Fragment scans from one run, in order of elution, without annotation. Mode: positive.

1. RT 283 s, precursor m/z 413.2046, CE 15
119.0849 22
155.0364 44
213.9384 28
229.0984 17
267.8470 18
274.8021 17
293.0924 26
335.0811 19
413.2020 68
413.2106 100

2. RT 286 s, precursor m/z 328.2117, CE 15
145.0661 13
172.8612 16
192.8715 15
204.0374 15
205.8828 28
209.8717 73
227.8868 100
231.0474 14
248.8419 13
303.8585 15

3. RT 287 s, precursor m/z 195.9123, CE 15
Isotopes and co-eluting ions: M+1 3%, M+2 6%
107.0508 67
116.9745 82
117.9368 53
120.9514 100
129.0666 44
139.0376 84
140.0683 42
154.0498 40
167.0904 82
181.0884 42

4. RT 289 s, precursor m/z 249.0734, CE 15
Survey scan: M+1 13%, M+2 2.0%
100.0866 11
132.9033 55
133.9123 19
148.9255 11
149.0552 11
149.9074 100
150.9151 14
152.0096 9
167.9156 36
169.8831 10

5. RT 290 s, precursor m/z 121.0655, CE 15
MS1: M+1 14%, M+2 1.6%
114.5941 100

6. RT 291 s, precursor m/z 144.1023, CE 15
105.0715 23
129.0707 100

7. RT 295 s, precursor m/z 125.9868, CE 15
126.0336 100

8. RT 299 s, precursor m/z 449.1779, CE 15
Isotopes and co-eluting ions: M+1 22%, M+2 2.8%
189.0931 6
217.9447 5
258.8308 5
271.8779 9
273.1445 7
276.1623 11
277.1793 9
296.9025 5
371.8040 10
449.1767 100

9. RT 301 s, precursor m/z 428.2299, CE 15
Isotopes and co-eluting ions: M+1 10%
204.9982 5
210.8778 5
293.0213 5
312.0909 4
337.1106 6
341.0334 17
361.8684 4
364.7579 5
395.9915 5
428.2321 100

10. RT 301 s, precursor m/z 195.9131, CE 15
105.0680 100
118.9199 69
125.0293 79
125.0732 51
141.0719 77
150.0956 51
158.0936 92
167.0877 54
179.0271 74
191.0696 67

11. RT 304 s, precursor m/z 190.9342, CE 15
103.0559 29
107.0474 40
113.9657 29
133.1016 58
135.0439 100
145.0629 31
145.0684 34
168.9277 31
177.0750 33

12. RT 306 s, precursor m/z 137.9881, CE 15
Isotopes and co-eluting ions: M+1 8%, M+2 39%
137.0470 100

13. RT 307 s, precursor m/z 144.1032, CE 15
144.1039 100

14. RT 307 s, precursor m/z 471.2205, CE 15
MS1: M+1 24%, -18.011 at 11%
161.1004 100
167.0347 51
184.0571 40
189.0961 44
250.8268 54
277.1804 40
290.0273 46
290.7647 49
296.1253 67
398.3345 40

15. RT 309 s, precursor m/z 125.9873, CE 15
110.0584 100

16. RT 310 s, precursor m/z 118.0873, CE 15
107.9238 100
118.0868 57

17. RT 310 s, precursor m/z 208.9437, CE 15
115.0526 63
116.0634 49
122.1449 63
132.9038 100
141.0731 45
144.8965 45
149.0617 88
151.1125 59
196.1140 100
197.0983 49

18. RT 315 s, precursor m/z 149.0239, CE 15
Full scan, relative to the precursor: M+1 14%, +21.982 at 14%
110.0588 59
121.0308 100

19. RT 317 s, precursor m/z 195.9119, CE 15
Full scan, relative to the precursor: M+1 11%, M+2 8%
100.9336 73
125.0952 40
126.9608 33
127.9287 67
138.9623 32
139.0393 35
152.0381 42
152.1273 100
184.7818 54
185.9804 52

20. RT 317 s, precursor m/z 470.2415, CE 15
174.8775 13
331.1882 13
346.3846 9
359.2287 15
380.6886 8
391.2039 8
399.9641 8
453.1206 8
455.2060 10
470.2429 100

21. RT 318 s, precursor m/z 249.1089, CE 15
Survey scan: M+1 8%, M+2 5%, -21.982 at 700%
132.9043 57
134.9028 13
134.9807 10
146.0697 11
149.9056 100
150.9076 23
150.9185 15
167.9178 47
185.9447 11
190.9282 12

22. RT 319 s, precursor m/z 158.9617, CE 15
103.0091 77
121.0209 100
124.7776 64

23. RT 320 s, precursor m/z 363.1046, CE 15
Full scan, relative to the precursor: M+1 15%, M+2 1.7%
102.0717 69
129.0717 100
145.1100 52
159.9319 52
245.8304 73
254.0787 63
270.9846 55
277.7794 63
293.7556 57
357.3254 81

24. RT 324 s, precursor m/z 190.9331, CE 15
109.0644 66
113.9513 43
128.0632 100
131.0508 86
131.0860 77
135.0418 43
145.0689 46
151.0563 52

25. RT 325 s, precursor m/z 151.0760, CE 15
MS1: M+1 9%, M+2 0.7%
105.0695 92
107.0496 45
108.0518 20
108.0571 41
110.0704 24
123.0455 27
123.0794 66
125.0857 21
136.0515 22
151.0775 100

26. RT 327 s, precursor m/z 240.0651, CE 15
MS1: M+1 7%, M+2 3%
115.0532 37
132.9039 79
143.1295 59
151.0424 41
153.0691 41
162.1158 48
166.0802 100
170.0645 90
186.0132 48
205.0168 64

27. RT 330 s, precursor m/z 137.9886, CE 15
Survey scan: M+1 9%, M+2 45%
125.8947 80
127.8727 80
128.9501 100
133.6178 88

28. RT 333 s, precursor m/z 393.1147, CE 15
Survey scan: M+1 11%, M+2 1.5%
155.9229 81
159.0912 64
173.1382 76
232.2813 55
262.9169 71
317.2869 64
343.8120 59
351.9519 59
375.1824 55
387.1238 100

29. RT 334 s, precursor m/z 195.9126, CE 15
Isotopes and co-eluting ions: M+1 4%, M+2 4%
110.0700 20
113.9663 100
117.9384 31
138.0674 58
141.0691 26
143.0633 20
143.0849 65
154.0630 52
163.0558 37
168.0760 29

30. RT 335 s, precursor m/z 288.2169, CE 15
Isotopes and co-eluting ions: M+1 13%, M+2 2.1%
120.9742 56
129.0722 81
153.0652 74
166.9362 60
191.0051 67
209.0822 67
209.8699 57
241.1939 60
243.0693 70
272.2148 100

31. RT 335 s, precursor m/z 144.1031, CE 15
128.0625 100
144.1025 97

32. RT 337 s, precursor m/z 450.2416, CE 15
129.0692 47
171.1216 39
189.1635 44
194.9704 42
256.9911 48
275.1605 82
277.1377 39
318.7983 43
375.3199 100
422.0133 79

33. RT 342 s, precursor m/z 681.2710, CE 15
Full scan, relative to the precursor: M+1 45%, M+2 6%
286.1493 28
361.0749 100
413.0935 29
479.6908 36
527.0998 30
530.2162 48
584.1378 28
608.2825 50
629.8033 34
651.6744 45

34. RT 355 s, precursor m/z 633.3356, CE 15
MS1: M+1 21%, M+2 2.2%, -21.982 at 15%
301.2110 3
366.1275 4
368.1382 3
383.1493 3
384.1359 6
402.1494 7
420.1602 5
489.9160 3
596.1892 5
633.3354 100

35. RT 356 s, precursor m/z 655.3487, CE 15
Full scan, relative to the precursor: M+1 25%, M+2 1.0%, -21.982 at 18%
105.9003 2
160.0658 2
203.2068 1
223.1530 1
310.7694 1
416.0497 1
509.0229 1
514.1739 1
580.9188 1
655.3494 100

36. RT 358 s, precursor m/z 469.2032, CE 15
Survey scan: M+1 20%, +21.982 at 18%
128.0730 4
177.0748 5
212.1297 9
247.0960 5
293.1728 100
294.1752 9
295.1575 7
296.1170 5
346.1797 7
408.1311 5

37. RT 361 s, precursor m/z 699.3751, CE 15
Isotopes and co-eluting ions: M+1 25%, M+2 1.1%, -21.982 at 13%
129.1736 2
140.0692 2
555.9965 2
573.5195 2
644.5966 2
655.0109 2
657.6667 1
672.3137 1
697.0604 2
699.3757 100

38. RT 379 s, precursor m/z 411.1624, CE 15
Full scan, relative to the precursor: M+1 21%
105.0691 100
119.0858 75
133.1031 54
135.0795 42
159.1204 42
235.1304 77
282.3384 48
285.0085 48
301.1628 42
397.1755 54

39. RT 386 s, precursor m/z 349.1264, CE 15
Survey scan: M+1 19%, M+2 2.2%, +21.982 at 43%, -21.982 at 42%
135.1165 77
136.0622 52
141.0603 65
159.1188 60
168.9460 51
185.0686 82
186.9843 100
217.1174 57
219.1199 65
260.0991 52

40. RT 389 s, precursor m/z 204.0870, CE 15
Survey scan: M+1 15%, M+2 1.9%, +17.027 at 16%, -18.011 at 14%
116.0634 41
119.0852 61
129.0721 81
144.0822 40
147.0797 40
147.1168 67
159.0487 100
164.0473 36
188.0785 43
202.0812 45

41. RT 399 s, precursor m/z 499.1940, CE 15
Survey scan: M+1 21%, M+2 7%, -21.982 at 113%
133.0251 34
133.0299 90
150.0911 86
162.0551 49
168.1013 66
275.1738 56
293.1858 34
329.0757 39
373.0796 37
499.1939 100

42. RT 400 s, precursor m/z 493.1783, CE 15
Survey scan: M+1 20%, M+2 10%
183.0678 28
198.9641 100
211.0785 21
242.9541 51
287.0862 30
317.1704 20
327.0863 32
341.1652 18
369.0600 85
371.0746 67

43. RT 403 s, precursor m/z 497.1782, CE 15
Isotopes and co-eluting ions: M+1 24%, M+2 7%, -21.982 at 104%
132.0836 12
145.1012 11
151.0763 23
191.1081 29
198.9593 19
198.9650 25
321.2001 16
325.0677 38
371.0694 19
497.1792 100

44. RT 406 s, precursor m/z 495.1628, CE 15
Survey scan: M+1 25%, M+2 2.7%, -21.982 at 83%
152.9455 12
162.9894 6
177.0920 8
198.9664 21
198.9704 10
242.9589 6
325.0674 20
327.0807 8
369.0573 32
495.1638 100

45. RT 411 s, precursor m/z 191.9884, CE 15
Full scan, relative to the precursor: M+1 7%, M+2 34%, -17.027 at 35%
105.0660 59
111.0010 100
112.9962 59
115.0556 40
123.0797 44
126.0223 31
159.0790 31
165.0665 31
168.0708 45
178.0813 31

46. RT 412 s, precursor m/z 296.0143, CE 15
128.0650 96
129.0696 100
143.0217 51
143.0870 51
148.1162 76
169.0658 61
169.1903 73
174.8631 59
221.0795 67
223.0612 68

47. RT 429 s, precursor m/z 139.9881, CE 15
108.0618 95
108.5121 84
115.0535 100
116.8074 74

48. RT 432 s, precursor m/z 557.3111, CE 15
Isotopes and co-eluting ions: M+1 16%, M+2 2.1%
144.1031 28
237.0765 15
271.2428 14
284.2483 14
333.2074 14
400.0203 16
435.4290 12
486.2611 17
492.2695 100
557.3097 18

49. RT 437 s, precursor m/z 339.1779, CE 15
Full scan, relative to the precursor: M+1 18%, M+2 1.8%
111.1168 53
134.9759 82
145.0466 73
146.0723 100
175.1462 45
198.0773 89
201.1284 53
229.1304 98
283.7206 51
321.2578 76

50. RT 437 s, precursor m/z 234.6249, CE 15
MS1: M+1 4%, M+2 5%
106.0740 76
108.0879 68
108.9611 47
122.0968 61
145.0366 53
153.0209 47
157.1054 50
165.0870 100
168.9795 71
195.1367 82

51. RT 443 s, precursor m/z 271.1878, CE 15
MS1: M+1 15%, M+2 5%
146.0856 48
147.0487 39
159.1189 100
161.1264 42
161.1303 43
171.0845 35
180.0808 49
205.0809 61
215.1785 58
271.1879 96

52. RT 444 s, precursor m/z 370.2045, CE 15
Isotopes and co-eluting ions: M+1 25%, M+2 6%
115.0532 40
146.0050 49
159.1176 40
161.1331 44
162.0742 78
181.0980 100
231.8257 58
241.0898 47
244.1736 64
366.1534 40

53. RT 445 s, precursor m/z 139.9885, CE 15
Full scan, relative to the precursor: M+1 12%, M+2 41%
100.9567 100

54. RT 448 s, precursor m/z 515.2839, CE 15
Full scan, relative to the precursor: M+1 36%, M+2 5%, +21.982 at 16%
135.1201 75
161.1330 77
340.2560 75
398.2752 100
419.4257 85
441.4621 73
470.8151 75
476.0973 75
494.8869 95
500.4561 70

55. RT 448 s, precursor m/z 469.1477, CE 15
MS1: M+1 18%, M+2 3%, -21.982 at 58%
119.0892 63
203.2360 76
233.0919 82
243.9329 58
257.1189 63
295.2240 84
296.9665 100
315.9509 84
327.7732 58
406.0753 87

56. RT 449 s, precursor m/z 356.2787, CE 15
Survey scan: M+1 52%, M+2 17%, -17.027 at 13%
107.0487 68
109.1026 71
129.0742 97
131.0835 85
143.0875 100
188.0062 85
197.0280 68
207.0660 85
215.1815 100
313.1993 94

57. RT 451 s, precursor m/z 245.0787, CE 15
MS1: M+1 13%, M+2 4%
118.0764 100
118.1162 51
140.9772 40
147.9095 60
163.1219 32
165.0579 41
165.9240 38
204.1032 37
220.1012 71
239.1787 40

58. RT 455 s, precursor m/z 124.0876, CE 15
109.0261 100

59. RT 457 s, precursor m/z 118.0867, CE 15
118.0875 100
118.1232 100

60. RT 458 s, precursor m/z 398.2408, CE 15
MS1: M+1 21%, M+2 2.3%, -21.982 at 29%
398.2406 100

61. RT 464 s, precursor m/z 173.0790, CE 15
130.0656 96
144.0796 100
173.0763 96

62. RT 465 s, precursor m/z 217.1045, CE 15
115.0568 100
118.9180 31
121.0631 47
128.9070 31
150.0672 31
162.9827 67
173.1373 37
199.0761 59

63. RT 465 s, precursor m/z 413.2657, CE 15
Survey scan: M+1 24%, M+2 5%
107.0837 29
121.1016 47
159.1579 31
177.1265 73
242.0828 29
275.9953 49
281.9528 37
301.1442 31
322.8623 45
413.2656 100

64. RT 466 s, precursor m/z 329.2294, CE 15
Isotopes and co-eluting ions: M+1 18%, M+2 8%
122.9185 51
153.9075 45
185.7789 61
206.9198 48
267.1499 43
271.2773 55
288.8871 51
303.7182 48
313.9886 87
329.2282 100

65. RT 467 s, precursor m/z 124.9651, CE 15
110.9895 100

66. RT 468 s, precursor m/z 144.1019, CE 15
105.0696 48
116.0610 100
119.9537 87
125.6947 28

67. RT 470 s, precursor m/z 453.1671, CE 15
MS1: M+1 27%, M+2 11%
281.1485 8
284.8741 8
297.7876 9
300.3024 8
363.7074 7
384.8308 6
408.8735 7
426.9820 6
440.1288 7
453.1678 100

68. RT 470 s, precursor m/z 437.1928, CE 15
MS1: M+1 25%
176.0106 2
210.1453 2
245.0021 2
303.1215 3
386.1690 2
387.1794 2
405.0584 2
408.9077 3
433.7306 3
437.1931 100

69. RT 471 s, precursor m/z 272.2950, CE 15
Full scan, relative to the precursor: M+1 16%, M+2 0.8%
114.9491 18
145.1005 100
146.0982 30
147.9304 24
190.1525 35
194.9006 24
196.1139 43
197.1321 40

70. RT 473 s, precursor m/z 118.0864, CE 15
109.0256 100

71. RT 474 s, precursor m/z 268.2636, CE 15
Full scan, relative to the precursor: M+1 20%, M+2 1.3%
119.0278 68
149.1638 60
171.0101 98
188.0357 60
200.8131 100
210.9032 72
224.7415 65
244.7768 93
255.2716 58
259.7404 63

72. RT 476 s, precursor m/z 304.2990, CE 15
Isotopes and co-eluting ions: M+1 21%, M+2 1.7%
107.9914 80
133.1028 100
146.8659 49
149.1012 51
150.0963 46
197.0983 46
206.0186 49
215.0832 56
275.1389 68
277.1094 49

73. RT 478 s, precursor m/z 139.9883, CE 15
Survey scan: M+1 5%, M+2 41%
100.9578 40
106.0043 55
112.8944 55
116.0367 75
118.9628 100
122.8686 47
124.0366 44
125.0699 70
125.9034 52
136.9845 65

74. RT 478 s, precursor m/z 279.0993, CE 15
106.0644 37
134.0958 73
137.8983 27
154.0769 29
155.0894 48
159.0497 25
201.0460 100
202.0476 24
209.1327 28
245.9675 23

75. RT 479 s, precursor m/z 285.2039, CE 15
106.0861 60
132.0846 30
168.0927 38
173.1323 42
193.0962 62
227.2030 100
242.1849 36
245.1078 38
247.1831 40
253.0674 30

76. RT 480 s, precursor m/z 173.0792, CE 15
105.0725 100
118.0532 42
128.0632 68
132.0539 28
133.0651 83
133.0751 30
155.9739 30
156.0801 30
160.0774 72

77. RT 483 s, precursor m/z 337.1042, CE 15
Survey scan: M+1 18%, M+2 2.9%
144.0800 68
146.0617 70
157.1031 65
185.8880 45
196.9295 78
223.0910 100
227.1035 57
232.1751 81
263.0789 46
296.2925 65

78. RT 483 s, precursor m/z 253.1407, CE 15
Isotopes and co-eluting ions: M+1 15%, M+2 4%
119.0753 65
130.0659 100
142.0743 50
145.0738 29
176.1422 29
178.1314 44
180.1363 29
225.0750 33
225.0987 40

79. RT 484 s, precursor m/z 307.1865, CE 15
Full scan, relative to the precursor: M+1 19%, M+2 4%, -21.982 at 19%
123.0454 43
123.0658 100
156.8890 40
160.8834 64
168.9395 45
173.1287 46
185.8863 55
214.1038 36
215.8339 43
307.1836 40

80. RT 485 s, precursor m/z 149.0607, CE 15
108.0219 100

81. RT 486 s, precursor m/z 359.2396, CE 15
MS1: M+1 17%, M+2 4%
185.1603 2
202.9501 3
224.1588 3
261.9915 3
262.9193 3
317.3061 2
322.2969 3
323.6858 2
350.9709 2
359.2392 100

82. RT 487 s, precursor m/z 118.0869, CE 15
117.7925 100

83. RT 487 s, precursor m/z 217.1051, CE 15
107.0487 33
129.0717 39
141.1354 31
143.0744 28
147.0935 56
155.0716 59
165.0731 31
169.0280 33
179.1188 100
188.1026 51

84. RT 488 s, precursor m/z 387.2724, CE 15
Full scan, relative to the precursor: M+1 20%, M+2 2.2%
133.1003 25
140.0650 25
182.8936 23
208.0460 21
210.9540 38
244.8410 22
247.8328 21
319.8378 33
387.2667 100
387.2759 21

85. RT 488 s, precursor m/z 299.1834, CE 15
150.0887 43
157.8897 37
173.0597 48
173.8772 55
176.8641 48
247.0902 67
248.0461 44
265.0238 100
282.0473 37
299.1874 74

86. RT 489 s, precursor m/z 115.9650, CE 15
103.8772 72
104.0890 56
104.9476 100
113.8995 60

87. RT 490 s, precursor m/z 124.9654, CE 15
124.0868 100

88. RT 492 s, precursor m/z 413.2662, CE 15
105.0701 100
110.0998 90
169.0033 79
169.0153 62
170.9015 67
221.9760 56
235.1350 54
286.1112 85
355.1574 54
413.2701 95

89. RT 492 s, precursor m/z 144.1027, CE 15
144.0988 45
144.1023 100

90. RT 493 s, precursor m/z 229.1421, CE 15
105.0336 18
105.0679 24
124.0858 51
143.0791 29
145.1043 46
151.0382 100
166.0788 31
187.0933 18
200.0799 18
229.1393 18

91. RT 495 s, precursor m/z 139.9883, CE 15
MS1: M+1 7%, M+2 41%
113.2279 100
114.9829 84
118.4457 75

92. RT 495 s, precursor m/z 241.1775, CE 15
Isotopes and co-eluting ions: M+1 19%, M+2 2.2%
144.1582 51
179.9986 100
184.0986 54
184.8885 54
212.1063 51
222.9077 69
224.1434 57

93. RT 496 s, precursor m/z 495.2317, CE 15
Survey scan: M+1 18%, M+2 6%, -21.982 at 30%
161.0110 48
259.0851 48
294.2010 44
299.1783 56
348.7135 60
383.2653 52
384.4566 40
441.6884 82
454.1711 40
495.2315 100

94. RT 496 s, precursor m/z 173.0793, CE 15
118.0669 81
122.0691 38
130.0656 43
136.0897 51
144.0821 41
146.0929 68
157.0757 100
158.0880 46
158.0935 78

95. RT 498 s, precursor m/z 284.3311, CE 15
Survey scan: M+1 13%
105.9210 9
131.8859 9
137.9420 17
154.0662 10
158.1643 8
191.1151 10
249.2008 10
279.9666 9
281.8293 9
284.3313 100

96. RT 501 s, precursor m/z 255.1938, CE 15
131.0651 76
154.0792 53
166.0786 87
172.9902 50
184.1132 55
199.1463 50
213.1085 61
222.1030 100
227.1210 42
240.0958 42

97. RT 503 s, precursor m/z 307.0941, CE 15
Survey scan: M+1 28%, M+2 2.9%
177.1078 61
179.0683 55
188.1505 43
203.0562 50
207.1178 59
252.1801 100
282.6960 93
291.2935 32
307.0926 43

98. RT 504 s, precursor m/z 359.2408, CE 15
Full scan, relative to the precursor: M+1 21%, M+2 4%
114.8938 6
169.1375 7
225.0278 5
240.2657 5
318.2451 6
321.2425 5
334.9032 6
341.3614 8
344.8565 6
359.2406 100

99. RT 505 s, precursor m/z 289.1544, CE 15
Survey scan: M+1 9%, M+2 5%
103.8994 58
107.9868 45
123.0827 91
152.1272 100
165.1029 51
177.9208 45
206.1879 45
211.1251 70
219.1214 48
236.1483 51

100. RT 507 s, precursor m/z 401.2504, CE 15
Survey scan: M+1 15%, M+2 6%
178.0946 16
187.9186 23
200.9306 30
261.0720 16
283.2623 45
297.2906 21
297.3000 15
306.0782 16
394.4662 27
401.2505 100

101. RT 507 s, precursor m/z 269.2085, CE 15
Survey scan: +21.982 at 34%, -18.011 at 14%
116.0630 51
120.0416 76
125.8713 100
148.0869 95
159.0826 41
171.1044 70
172.1147 51
184.0835 97
189.0802 51
241.1474 62

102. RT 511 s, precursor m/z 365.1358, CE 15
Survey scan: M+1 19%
112.9906 8
184.8880 15
211.2568 30
213.1647 10
248.0885 11
262.0610 18
297.1173 10
309.1101 14
311.1475 19
365.1378 100

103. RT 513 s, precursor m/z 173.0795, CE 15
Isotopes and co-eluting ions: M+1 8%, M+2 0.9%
107.0843 48
130.0638 60
133.0637 43
135.0639 36
141.0738 52
144.0846 100
157.0901 52

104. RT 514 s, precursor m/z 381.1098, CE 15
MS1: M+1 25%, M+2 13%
105.1262 59
138.9241 69
195.2310 62
224.8306 100
257.7666 64
262.0306 74
268.9331 56
303.8951 60
322.9556 57
338.9943 57

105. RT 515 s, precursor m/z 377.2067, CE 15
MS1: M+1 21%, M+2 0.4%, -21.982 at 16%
146.9823 23
152.0733 21
165.0927 33
184.8898 29
338.9267 57
355.7778 50
359.2603 27
361.1149 30
375.0010 26
377.2106 100

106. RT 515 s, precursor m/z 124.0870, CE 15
106.8655 48
124.0877 100

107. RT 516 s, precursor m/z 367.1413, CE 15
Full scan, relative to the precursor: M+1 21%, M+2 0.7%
110.0612 93
143.9850 77
165.1134 44
180.9053 42
187.0448 88
200.8655 49
322.7347 100
324.3279 86
354.3224 98
367.1436 49

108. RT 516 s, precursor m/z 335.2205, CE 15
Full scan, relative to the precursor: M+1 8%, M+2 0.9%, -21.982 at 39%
105.0362 100
177.0938 58
194.9348 65
236.8154 45
237.1164 52
245.9577 90
251.0441 48
279.1200 48
295.1694 61

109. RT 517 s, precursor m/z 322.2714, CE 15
110.8966 52
112.9250 74
148.8496 55
165.2088 98
182.9644 49
203.0659 49
212.2033 79
279.0577 49
306.2563 100
308.1061 74

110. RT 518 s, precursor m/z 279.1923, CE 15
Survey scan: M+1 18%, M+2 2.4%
134.0981 65
142.9695 18
143.0137 21
154.0797 19
170.0993 16
201.0469 100
204.7738 14
208.0846 21
237.1166 20
262.1367 18

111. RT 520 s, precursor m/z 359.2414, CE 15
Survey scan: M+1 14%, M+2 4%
111.0462 8
120.0893 5
179.0011 5
184.9803 8
204.1380 4
219.9917 7
263.1319 5
277.0174 5
339.2510 6
359.2402 100

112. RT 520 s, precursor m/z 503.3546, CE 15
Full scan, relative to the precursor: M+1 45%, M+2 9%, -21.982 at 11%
134.1260 69
135.1204 100
193.0593 55
224.0290 65
274.8572 73
300.8877 57
335.1231 86
351.1504 61
422.7811 57
503.3482 94

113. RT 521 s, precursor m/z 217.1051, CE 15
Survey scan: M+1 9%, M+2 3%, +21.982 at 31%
102.0447 44
120.0839 47
121.1031 45
146.1088 42
148.0804 41
150.0372 50
177.1141 36
187.1121 75
198.0474 47
217.1069 100

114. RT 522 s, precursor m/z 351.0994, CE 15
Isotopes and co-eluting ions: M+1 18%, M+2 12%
140.0717 73
207.7837 100
237.9189 90
248.9982 92
259.9229 95
268.1929 84
271.0017 75
280.9527 89
295.1230 75
326.2207 81

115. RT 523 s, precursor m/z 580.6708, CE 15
227.9580 14
310.9203 14
312.8800 20
431.4268 24
445.7326 16
455.2866 16
489.1520 20
507.0573 17
536.9781 32
580.6681 100

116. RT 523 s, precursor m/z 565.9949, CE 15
128.9550 56
226.9531 74
295.9202 41
387.8722 32
463.0066 31
482.3449 53
511.2789 70
534.8428 43
550.4012 58
565.9907 100

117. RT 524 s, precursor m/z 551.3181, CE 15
135.0273 19
201.2368 34
253.8307 20
315.1279 19
350.8593 34
369.7866 21
418.3308 30
419.8116 23
514.0353 22
551.3193 100

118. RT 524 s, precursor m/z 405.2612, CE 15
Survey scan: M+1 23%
154.9627 25
160.9933 35
164.9319 28
164.9366 46
200.8625 27
222.9083 34
268.1430 33
293.1783 31
363.2609 29
405.2593 100

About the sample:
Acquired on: Waters SYNAPT G2-S
